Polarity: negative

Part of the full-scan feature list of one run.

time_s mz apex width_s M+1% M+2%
43 620.861 6.2e1 6 - -
44 532.877 9.9e2 7 42 43
44 516.900 9.0e2 7 - -
44 418.896 8.2e2 7 25 24
44 548.854 7.1e2 7 - -
44 518.900 5.5e2 6 40 -
44 517.901 5.1e2 6 - -
44 662.836 5.0e2 6 42 44
44 646.858 4.4e2 6 55 62
44 792.795 4.2e2 6 - -
44 776.818 4.0e2 6 62 66
44 434.875 3.5e2 6 - -
44 678.813 3.2e2 5 32 30
44 906.774 3.0e2 6 - -
44 630.882 2.6e2 6 58 80
44 760.839 2.5e2 6 69 78
44 1036.734 2.4e2 5 - -
44 922.756 2.2e2 6 53 -
44 1020.753 2.1e2 6 78 -
44 908.777 2.0e2 6 - -
44 794.797 1.9e2 6 - -
44 1150.714 1.8e2 7 84 102
44 1136.736 1.8e2 5 - -
44 1038.737 1.7e2 6 - -
44 550.854 1.6e2 6 - -
44 1266.692 1.6e2 5 - -
44 1396.650 1.5e2 6 - -
44 1282.673 1.5e2 4 54 -
44 634.860 1.4e2 4 - -
44 1264.694 1.3e2 5 - -
44 1280.674 1.3e2 7 - -
44 1167.692 1.3e2 5 97 -
44 650.845 1.3e2 5 - -
44 1380.676 1.2e2 5 86 -
44 1023.758 1.2e2 5 - -
44 1004.778 1.2e2 5 - -
44 1135.740 1.1e2 6 - -
44 633.879 1.1e2 5 - -
44 1526.611 1.1e2 5 - -
44 876.818 1.1e2 4 - -
